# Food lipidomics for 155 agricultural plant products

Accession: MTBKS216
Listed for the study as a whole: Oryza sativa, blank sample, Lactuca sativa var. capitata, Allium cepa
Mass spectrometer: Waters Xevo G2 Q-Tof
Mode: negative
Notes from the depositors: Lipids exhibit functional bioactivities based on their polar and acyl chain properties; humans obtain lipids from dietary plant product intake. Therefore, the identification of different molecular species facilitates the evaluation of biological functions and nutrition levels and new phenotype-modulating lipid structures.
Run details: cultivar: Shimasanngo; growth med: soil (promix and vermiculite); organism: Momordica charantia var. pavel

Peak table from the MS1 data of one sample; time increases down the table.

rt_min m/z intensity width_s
13.56 144.881 2.6e2 2
13.56 819.526 2.1e2 3
13.56 693.442 2.9e2 2
13.57 195.812 4.0e2 4
13.57 136.054 3.4e2 1
13.57 219.844 7.8e2 2
13.57 320.719 3.1e2 2
13.58 189.861 2.1e2 2
13.58 180.841 7.4e2 15
13.58 162.839 2.6e2 2
13.59 168.885 3.4e2 2
13.59 255.824 2.8e2 4
13.59 160.844 4.0e2 3
13.59 143.869 2.3e2 1
13.60 134.867 5.3e2 11
13.60 178.981 2.5e2 1
13.60 206.969 2.5e2 2
13.60 134.864 5.2e2 2
13.60 187.861 4.5e2 4
13.60 180.927 4.5e2 2
13.61 109.040 6.7e2 8
13.61 132.867 6.2e2 4
13.61 243.898 2.4e2 1
13.62 276.743 2.7e2 2
13.62 199.804 2.5e2 2
13.62 257.823 2.2e2 5
13.63 182.924 4.0e2 3
13.63 261.894 3.1e2 3
13.63 174.958 2.0e2 1
13.64 121.042 3.2e2 4
13.64 180.927 5.3e2 2
13.64 144.883 2.7e2 3
13.64 178.979 2.3e2 2
13.64 320.715 2.4e2 2
13.65 167.879 3.0e2 2
13.65 160.845 4.9e2 2
13.65 141.870 4.1e2 2
13.65 206.974 3.2e2 2
13.67 146.964 2.2e2 3
13.68 168.894 2.4e2 2
13.68 125.871 2.2e2 2
13.69 144.880 2.7e2 2
13.69 134.038 2.1e2 2
13.70 257.817 4.9e2 1
13.70 162.837 2.1e2 2
13.70 210.952 3.9e2 3
13.70 142.886 2.2e2 2
13.71 341.052 2.6e2 2
13.72 178.982 2.6e2 2
13.72 320.721 3.1e2 2
13.72 182.924 3.1e2 2
13.73 137.009 3.8e2 2
13.73 168.890 2.7e2 2
13.73 134.033 3.1e2 2
13.74 189.861 5.9e2 2
13.74 180.926 4.6e2 3
13.74 141.868 2.9e2 3
13.74 162.841 2.3e2 2
13.74 187.864 5.6e2 1
13.74 199.808 3.7e2 7
13.74 320.722 3.0e2 2
13.74 261.892 2.0e2 2
13.74 322.715 3.8e2 4
13.75 107.026 2.2e2 2
13.75 106.041 2.6e2 2
13.76 132.867 4.0e2 4
13.76 169.880 2.7e2 2
13.76 106.038 2.4e2 3
13.76 206.971 2.3e2 1
13.77 257.822 2.8e2 1
13.78 170.878 2.0e2 3
13.79 221.843 6.4e2 7
13.79 180.920 6.2e2 1
13.79 168.887 2.8e2 2
13.79 243.904 2.7e2 3
13.80 182.922 3.6e2 3
13.80 189.863 2.2e2 3
13.80 195.808 3.4e2 2
13.81 119.024 2.0e2 2
13.81 137.007 3.9e2 3
13.81 199.805 2.5e2 3
13.81 324.717 2.5e2 4
13.82 197.807 5.6e2 5
13.82 256.955 2.0e2 2
13.82 160.844 3.7e2 7
13.82 187.862 3.2e2 2
13.82 178.977 3.0e2 2
13.83 180.922 3.6e2 1
13.83 109.041 7.8e2 5
13.83 341.049 2.7e2 5
13.84 136.051 2.1e2 5
13.86 255.826 3.5e2 2
13.86 168.891 4.6e2 1
13.86 142.883 2.3e2 8
13.86 141.874 3.5e2 3
13.87 180.842 6.7e2 3
13.87 322.714 6.2e2 2
13.87 669.456 3.6e2 4
13.87 206.974 2.5e2 3
13.88 197.810 6.6e2 4
13.88 255.816 2.4e2 2
13.88 276.744 2.2e2 1
13.88 168.886 3.4e2 1
13.88 100.935 3.1e2 2
13.88 162.841 2.6e2 4
13.89 178.978 3.2e2 2
13.90 221.847 3.6e2 1
13.92 162.842 3.6e2 4
13.92 221.843 5.6e2 1
13.92 257.820 3.1e2 3
13.92 134.988 3.0e2 1
13.93 263.889 2.5e2 4
13.93 158.973 2.2e2 3
13.93 276.737 2.1e2 3
13.93 243.903 2.3e2 2
13.93 297.870 2.2e2 3
13.94 109.041 6.1e2 8
13.95 255.826 3.8e2 2
13.95 132.873 3.0e2 2
13.95 219.844 6.7e2 5
13.95 197.809 6.6e2 1
13.95 160.845 3.2e2 2
13.96 221.845 6.1e2 2
13.96 182.920 2.9e2 2
13.96 144.881 2.8e2 2
13.97 257.823 3.2e2 3
13.97 299.007 2.3e2 1
13.97 320.717 4.1e2 4
13.97 295.046 2.4e2 1
13.98 180.925 4.3e2 2
13.98 221.841 4.0e2 4
13.98 187.862 3.1e2 5
13.98 141.868 2.2e2 2
13.98 189.862 2.0e2 3
13.99 219.847 7.4e2 7
13.99 160.840 5.4e2 3
13.99 178.981 2.5e2 4
14.00 322.712 2.2e2 2
14.01 162.838 2.1e2 3
14.01 221.846 4.8e2 3
14.02 195.813 5.9e2 5
14.02 180.840 5.5e2 3
14.02 107.025 3.8e2 2
14.02 669.452 2.5e2 2
14.02 257.817 3.8e2 1
14.02 182.921 2.4e2 3
14.02 137.034 2.0e2 2
14.03 132.870 3.4e2 2
14.03 168.885 2.2e2 2
14.03 162.843 3.9e2 2
14.03 243.901 3.4e2 6
14.03 160.845 2.9e2 2
14.04 322.717 4.0e2 1
14.04 106.044 2.3e2 1
14.04 187.862 3.6e2 3
14.04 189.862 2.3e2 2
14.05 142.878 2.4e2 3
14.06 257.820 3.3e2 1
14.06 141.869 2.4e2 2
14.06 278.741 2.4e2 3
14.06 160.841 4.7e2 4
14.06 182.919 2.9e2 3
14.07 206.975 4.3e2 2
14.07 137.010 3.1e2 4
14.08 257.826 4.0e2 1
14.08 134.864 3.7e2 6
14.08 669.456 2.6e2 3
14.09 187.858 5.0e2 2
14.09 221.841 5.0e2 4
14.09 210.951 2.9e2 2
14.09 219.844 7.8e2 2
14.09 195.811 7.2e2 2
14.10 109.042 6.7e2 5
14.10 255.830 3.8e2 1
14.10 160.844 3.7e2 5
14.10 142.885 2.0e2 1
14.11 199.804 3.7e2 11
14.11 324.717 3.5e2 2
14.11 125.877 2.7e2 1
14.13 297.871 2.7e2 3
14.13 136.052 2.5e2 2
14.13 123.056 2.0e2 3
14.13 255.824 4.6e2 1
14.14 197.807 6.5e2 1
14.14 221.846 5.4e2 3
14.15 162.840 3.0e2 3
14.15 206.977 3.2e2 2
14.15 137.009 2.2e2 2
14.15 107.025 2.1e2 2
14.15 182.924 2.0e2 3
14.16 303.945 2.1e2 2
14.16 178.979 3.0e2 5
14.16 299.862 2.9e2 3
14.17 243.900 4.1e2 2
14.18 109.040 7.6e2 6
14.18 187.863 7.0e2 2
14.18 214.881 2.1e2 1
14.19 322.713 3.9e2 2
14.19 257.816 3.8e2 4
14.19 259.816 2.4e2 1
